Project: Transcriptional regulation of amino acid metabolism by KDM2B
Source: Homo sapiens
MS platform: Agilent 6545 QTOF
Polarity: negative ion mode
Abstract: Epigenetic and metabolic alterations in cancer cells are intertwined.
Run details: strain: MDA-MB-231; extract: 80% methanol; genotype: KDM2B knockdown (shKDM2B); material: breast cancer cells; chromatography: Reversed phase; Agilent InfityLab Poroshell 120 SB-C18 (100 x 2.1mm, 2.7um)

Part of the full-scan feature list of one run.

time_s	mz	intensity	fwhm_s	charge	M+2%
87	647.929	2.5e5	8	1	-
87	521.959	2.3e5	6	-	-
87	102.018	2.3e5	5	-	-
87	310.932	2.3e5	4	-	-
87	230.991	2.2e5	3	-	-
87	661.993	2.1e5	3	1	-
87	482.962	2.1e5	15	-	-
87	346.977	2.0e5	3	-	-
87	683.975	2.0e5	3	-	-
87	308.887	1.5e5	3	-	-
87	346.021	1.3e5	4	-	-
87	287.995	1.3e5	7	-	-
87	669.912	1.3e5	9	-	-
87	203.103	1.2e5	3	-	-
87	609.909	1.0e5	11	-	-
87	408.976	1.0e5	3	-	-
87	368.890	9.9e4	4	-	-
87	705.956	9.1e4	3	-	-
87	579.916	8.1e4	6	-	-
87	583.959	7.9e4	3	-	-
87	701.983	7.8e4	4	-	-
87	772.041	7.8e4	3	-	-
87	762.076	7.3e4	3	-	-
87	727.869	7.2e4	10	-	-
87	344.015	7.1e4	4	-	-
87	620.002	7.0e4	3	-	-
87	852.008	7.0e4	4	-	-
87	350.949	6.8e4	3	-	-
87	764.052	6.1e4	3	-	-
87	312.929	5.6e4	3	-	-
87	873.990	5.5e4	4	-	-
87	557.937	5.2e4	5	-	-
87	446.787	5.2e4	3	-	-
87	234.030	5.1e4	4	-	-
87	372.932	5.1e4	3	-	-
87	532.444	5.1e4	14	-	-
87	613.930	4.8e4	4	-	-
87	265.037	4.6e4	4	-	-
87	295.853	4.5e4	3	-	-
87	588.033	4.2e4	11	-	-
87	601.903	3.9e4	9	-	-
88	421.007	2.7e5	4	-	-
88	391.016	2.3e5	4	-	-
88	235.026	2.0e5	4	-	-
88	330.869	1.6e5	3	-	-
88	144.029	1.6e5	4	-	-
88	438.947	1.5e5	4	-	-
88	665.871	1.3e5	11	-	-
88	440.942	1.2e5	4	-	-
88	306.891	9.9e4	3	-	-
88	332.914	9.2e4	3	-	-
88	485.101	8.2e4	6	-	-
88	390.873	8.0e4	3	-	-
88	280.942	7.3e4	3	-	-
88	126.018	6.7e4	4	-	-
88	498.901	6.4e4	3	-	-
88	257.879	5.6e4	3	-	-
88	370.888	5.3e4	3	-	-
88	278.055	5.2e4	3	-	-
88	359.005	4.2e4	6	-	-
88	187.005	4.1e4	3	-	-
88	536.037	4.0e4	4	-	-
88	544.936	3.9e4	5	-	-
88	740.980	3.7e4	4	-	-
89	302.049	1.0e5	4	-	-
89	162.022	1.0e5	6	-	-
89	538.962	8.4e4	8	-	-
89	169.998	6.7e4	7	-	-
89	307.932	4.9e4	6	-	-
89	208.054	4.6e4	9	-	-
89	514.053	4.1e4	4	-	-
89	556.860	3.6e4	3	-	-
89	269.959	2.1e5	5	-	-
89	206.001	2.1e5	4	-	-
89	249.974	2.0e5	4	-	-
89	261.963	1.9e5	4	-	-
89	587.927	1.6e5	12	-	-
89	266.005	1.5e5	4	-	-
89	309.977	1.2e5	5	-	-
89	327.917	1.2e5	5	-	-
89	258.005	1.1e5	6	-	-
89	305.935	9.4e4	4	-	-
89	667.868	9.3e4	7	-	-
89	211.999	8.0e4	5	-	-
89	319.922	7.0e4	4	-	-
89	321.919	6.4e4	3	-	-
89	589.005	6.0e4	5	-	-
89	503.959	5.6e4	15	-	-
89	385.876	5.1e4	4	-	-
89	331.959	4.7e4	4	-	-
89	608.914	4.5e4	10	-	-
89	279.987	4.1e4	5	-	-
89	380.016	4.1e4	3	-	-
89	442.677	3.6e4	6	-	-
90	272.843	3.4e5	6	-	-
90	116.034	3.1e5	3	-	-
90	216.928	2.6e5	8	-	-
90	198.917	1.9e5	10	-	-
90	278.830	1.7e5	8	-	-
90	328.804	1.5e5	6	-	-
90	214.032	1.4e5	4	-	-
90	263.960	1.3e5	4	-	-
90	388.759	1.1e5	5	-	-
90	271.955	1.0e5	4	-	-
90	182.021	1.0e5	4	-	-
90	244.022	9.9e4	5	-	-
90	329.915	7.0e4	4	-	-
90	386.762	6.7e4	5	-	-
90	336.788	6.4e4	6	-	-
90	384.718	6.2e4	7	-	-
90	230.047	5.8e4	3	-	-
90	364.878	5.8e4	8	-	-
90	294.825	5.5e4	6	-	-
90	387.873	5.0e4	4	-	-
90	266.905	4.9e4	14	-	-
90	504.943	4.9e4	13	-	-
90	410.743	4.1e4	6	-	-
90	617.940	4.0e4	13	-	-
90	389.918	4.0e4	4	-	-
90	543.435	3.8e4	9	-	-
91	266.804	3.5e5	7	-	-
91	274.887	1.9e5	6	-	-
91	326.760	1.6e5	6	-	-
91	98.954	1.2e5	15	-	-
91	236.865	1.1e5	6	-	-
91	155.045	1.1e5	3	-	-
91	332.798	9.6e4	10	-	-
91	246.992	7.9e4	3	-	-
91	284.775	6.7e4	7	-	-
91	374.907	5.7e4	8	-	-
91	262.987	5.6e4	4	-	-
91	528.138	5.1e4	4	-	-
91	346.817	5.0e4	6	-	-
91	344.820	4.7e4	6	-	-
91	356.846	4.4e4	8	-	-
91	390.115	4.4e4	4	-	-
91	290.856	4.2e4	7	-	-
91	395.146	4.1e4	3	-	-
91	141.018	3.7e4	11	-	-
91	352.784	3.7e4	6	-	-
91	217.029	2.7e5	6	-	-
91	134.942	2.7e5	7	-	-
91	205.028	2.4e5	3	-	-
91	330.802	2.0e5	5	-	-
91	288.859	1.5e5	6	-	-
91	173.056	1.3e5	4	-	-
91	256.876	1.3e5	9	-	-
91	296.890	1.2e5	7	-	-
91	298.888	9.6e4	8	-	-
91	229.048	6.0e4	3	-	-
91	298.040	5.8e4	4	-	-
91	178.017	5.8e4	4	-	-
91	216.036	5.8e4	5	-	-
91	314.835	5.2e4	8	-	-
91	274.062	5.1e4	3	-	-
91	168.835	5.1e4	3	-	-
91	312.885	4.1e4	6	-	-
92	228.902	1.9e5	10	-	-
92	587.030	1.9e5	24	-	-
92	220.871	1.8e5	8	-	-
92	222.915	1.7e5	8	-	-
92	235.039	1.7e5	4	-	-
92	506.156	1.4e5	4	-	-
92	286.861	1.3e5	10	-	-
92	306.919	1.3e5	8	-	-
92	199.037	1.2e5	4	-	-
92	119.946	1.1e5	8	-	-
92	240.928	1.1e5	8	-	-
92	296.043	9.8e4	4	-	-
92	460.954	8.8e4	9	-	-
92	284.910	8.6e4	4	-	-
92	675.980	8.6e4	4	-	-
92	316.948	8.0e4	9	-	-
92	170.832	7.9e4	4	-	-
92	289.058	7.4e4	3	-	-
92	390.757	7.4e4	6	-	-
92	238.085	7.1e4	4	-	-
92	174.029	6.2e4	4	-	-
92	308.916	6.2e4	4	-	-
92	100.007	5.2e4	10	-	-
92	354.849	4.8e4	6	-	-
92	242.078	4.7e4	6	-	-
92	252.018	4.5e4	6	-	-
92	276.059	4.5e4	3	-	-
92	316.832	4.1e4	7	-	-
92	302.856	4.0e4	9	-	-
92	254.926	3.9e4	9	-	-
92	342.868	3.8e4	3	-	-
92	193.815	3.8e4	9	-	-
92	340.872	3.7e4	3	-	-
92	366.874	3.6e4	8	-	-
93	224.954	3.6e5	4	-	-
93	166.995	2.6e5	4	-	-
93	238.931	2.1e5	10	-	-
93	320.092	2.1e5	4	-	-
93	194.058	1.6e5	4	-	-
93	264.973	1.5e5	4	-	-
93	282.914	1.4e5	3	-	-
93	424.977	1.4e5	20	-	-
93	230.899	1.2e5	8	-	-
